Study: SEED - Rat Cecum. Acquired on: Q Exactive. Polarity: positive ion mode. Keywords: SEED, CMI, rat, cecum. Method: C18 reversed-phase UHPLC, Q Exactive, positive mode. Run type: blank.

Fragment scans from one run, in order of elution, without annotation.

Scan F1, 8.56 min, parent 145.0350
122.0191 999
121.9659 119
116.9968 15
115.0521 14
104.0084 28
102.9703 19
97.0075 61
84.9597 192
78.9972 17
63.0166 12

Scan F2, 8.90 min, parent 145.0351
145.0350 16
122.0191 999
121.9660 119
104.0083 20
102.9703 24
98.9865 18
97.0074 61
84.9598 165
78.9968 19
70.9346 11
62.9294 13

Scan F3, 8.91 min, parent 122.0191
122.0191 999
120.0236 6
116.9662 39
107.0727 30
104.0086 33
99.0034 39
97.0075 229
95.0489 8
84.9597 10
80.9450 10
78.9972 46
75.9052 6
62.9294 31
60.9867 16

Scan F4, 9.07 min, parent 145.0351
122.0191 999
121.9662 113
104.0085 18
103.9554 13
97.8821 13
97.0076 78
84.9597 178
78.9976 17
73.0528 12
56.9652 14

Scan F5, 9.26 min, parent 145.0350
122.0191 999
121.9656 113
104.0083 22
103.9553 11
102.9701 43
97.0075 69
84.9596 158
78.9975 15
62.9294 14

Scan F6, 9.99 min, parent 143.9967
122.0190 999
121.9660 437
120.0234 363
104.0084 23
103.9554 73
102.9701 105
102.0130 22
97.0073 168
88.0231 16
84.9597 679
79.0179 57
78.9971 26
75.0169 10
71.9518 11
62.9294 69
60.9581 13
56.9653 14

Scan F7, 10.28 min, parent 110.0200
97.0094 26
96.0091 78
90.9476 29
88.0041 46
87.0040 999
86.0064 10
81.0700 32
77.9989 123
72.9373 38
69.0450 22
67.0545 67

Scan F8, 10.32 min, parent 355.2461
355.2454 999
338.3422 114
279.9780 22
178.0075 22
90.9408 21
69.0846 17
53.9090 18

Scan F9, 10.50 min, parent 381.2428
381.2437 999
363.3166 66
160.8186 56
145.0428 277
133.0594 58
129.0478 219
85.9062 46
65.0311 47

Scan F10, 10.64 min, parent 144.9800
144.9820 46
121.9660 999
120.9645 13
103.9555 125
62.9294 184

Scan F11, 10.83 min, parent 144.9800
144.9819 41
122.9696 13
121.9660 999
120.9648 16
103.9554 143
80.9397 11
62.9294 199

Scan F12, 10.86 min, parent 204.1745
204.1747 628
154.9902 53
131.9741 372
113.9636 999
72.9373 117
61.9504 22

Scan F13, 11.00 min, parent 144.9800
144.9822 49
121.9660 999
120.9645 26
103.9554 138
62.9294 179

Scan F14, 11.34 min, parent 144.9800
144.9820 40
121.9660 999
120.9647 30
103.9554 116
62.9294 171

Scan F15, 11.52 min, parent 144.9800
144.9826 28
121.9659 999
120.9652 24
103.9553 153
62.9294 200

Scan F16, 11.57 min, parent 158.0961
158.0962 999
117.9598 135
77.9095 49

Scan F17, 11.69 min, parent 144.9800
144.9817 39
121.9660 999
120.9650 21
103.9553 131
62.9294 188

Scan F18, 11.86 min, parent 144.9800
144.9822 43
121.9660 999
120.9648 23
103.9555 138
62.9294 172

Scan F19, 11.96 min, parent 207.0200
184.0015 132
165.9915 81
133.9748 241
116.9714 26
115.9640 999
84.9458 18
77.8959 15
54.0456 15
